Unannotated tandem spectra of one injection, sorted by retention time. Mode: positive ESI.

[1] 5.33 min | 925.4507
122.0590 6
140.0691 6
152.0718 5
170.0840 4
188.0846 9
220.0303 6
240.8420 5
313.2686 100
314.2706 12
350.1351 5
380.3927 4
429.0380 5
454.2817 6
514.2917 9
532.3022 50
533.3069 12
562.2933 12
580.3272 12
778.4023 8
906.4426 7
922.0050 12
925.4395 20

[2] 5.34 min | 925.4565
122.0577 10
140.0673 14
152.0699 15
188.0852 14
220.0328 8
313.2690 81
314.2713 16
350.1414 6
454.2864 6
514.2832 15
515.2949 6
532.3000 100
533.3010 32
562.3186 13
580.3199 14
760.3878 8
778.3926 12
779.4174 6
906.4370 18
907.4374 9
921.9936 8
925.4448 61

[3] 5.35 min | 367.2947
79.0588 38
83.0526 47
85.0288 63
85.1022 49
86.0309 30
95.0851 29
148.9889 32
163.0168 37
185.1350 36
190.0140 34
201.1644 29
208.0928 32
249.2693 34
266.1910 30
277.0480 58
287.2297 30
322.1883 33
324.9949 34
349.2825 44
350.3011 44
365.1337 47
367.2927 100

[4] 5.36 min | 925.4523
122.0596 5
140.0691 15
152.0677 10
170.0790 5
188.0893 9
220.0325 9
294.0678 10
313.2696 100
314.2724 26
454.2926 6
514.2873 16
532.2999 99
533.3008 27
534.3092 8
562.3112 26
563.3119 9
580.3219 6
760.3793 7
778.3823 4
906.4402 11
907.4494 6
925.4518 72

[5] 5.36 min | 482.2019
75.0459 100
81.0701 13
191.0305 13
210.9670 13
257.9884 13
293.9998 17
313.1997 14
313.2715 16
375.6582 31
378.1622 13
390.6681 14
391.1643 12
399.6683 49
400.1712 42
400.6705 17
401.1808 13
408.6682 32
426.2032 13
449.1910 12
463.7011 14
467.1993 17
472.7022 28

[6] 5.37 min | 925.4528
122.0570 5
140.0692 7
152.0690 4
170.0791 5
188.0882 13
220.0315 8
250.0471 5
276.0597 5
294.0696 4
313.2699 93
314.2713 13
454.2834 6
514.2896 18
532.2975 100
533.3032 26
534.3039 6
562.3130 17
563.3146 8
742.3740 6
778.3912 11
906.4425 12
925.4493 75

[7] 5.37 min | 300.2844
82.0679 4
85.1013 3
109.0989 3
114.0638 3
121.0969 2
159.8270 3
160.9224 2
160.9823 4
193.1961 3
197.0824 3
203.9526 4
208.2105 4
218.0605 3
252.2626 15
253.2728 5
254.9707 2
255.0789 3
258.2536 3
264.2547 11
281.2457 3
282.2742 100
283.2763 15

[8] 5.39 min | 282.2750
81.0712 5
85.0288 8
85.1070 7
93.0670 5
97.0987 5
110.1028 4
121.0648 4
126.1363 6
133.0531 4
134.0617 5
169.1555 5
177.0058 5
200.9791 4
248.0920 4
252.2608 12
253.2666 12
256.0291 6
257.8991 6
263.1013 6
264.2794 7
265.2412 5
282.2772 100

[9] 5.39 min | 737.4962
139.0583 4
180.9929 4
184.0700 5
276.8852 5
334.0958 4
343.3730 5
343.9497 5
349.0129 4
422.0454 6
435.6555 7
621.9949 4
627.2919 8
659.1787 5
661.8676 4
669.8855 5
674.1231 7
675.8425 4
676.5323 4
679.3121 5
706.0216 4
735.8968 6
737.5008 100

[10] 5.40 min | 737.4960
169.0048 2
210.9014 2
215.0201 2
233.0620 2
323.0235 2
331.3054 2
335.8697 2
339.2861 2
414.2350 2
467.0891 3
476.2731 2
491.7240 2
546.1428 2
581.9995 3
592.6066 3
622.0505 3
641.7663 2
666.9259 2
673.4885 2
675.3704 2
693.9777 2
737.4958 100

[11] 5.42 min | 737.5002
96.0965 2
176.1299 2
184.0733 3
266.8721 2
290.1700 2
292.0497 3
302.0070 2
313.9121 2
324.1135 2
345.3596 2
477.5026 2
558.3636 2
565.7572 2
591.0342 2
593.5876 2
625.7257 2
641.5146 2
646.0707 2
657.3273 2
675.8221 2
733.5740 3
737.4951 100

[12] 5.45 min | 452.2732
83.0875 6
121.0995 4
124.0146 3
157.0359 3
173.0210 4
198.0608 5
216.0608 6
250.8601 5
280.2572 12
284.0902 4
311.1976 9
311.2542 100
312.2539 22
314.2788 4
321.2019 3
321.2870 4
391.2161 21
423.1725 4
431.0568 5
434.2546 12
435.2668 13
452.2714 84

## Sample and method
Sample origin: Homo sapiens
Mass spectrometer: impact
Preparation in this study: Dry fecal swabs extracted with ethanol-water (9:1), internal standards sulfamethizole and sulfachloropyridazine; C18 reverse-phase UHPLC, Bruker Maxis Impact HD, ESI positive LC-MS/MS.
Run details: material: feces; time: day 2; clinical group: healthy; extract: ethanol-water (9:1); method: C18 reverse phase, ESI positive, Maxis Impact HD
Data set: Malawi Legume Study
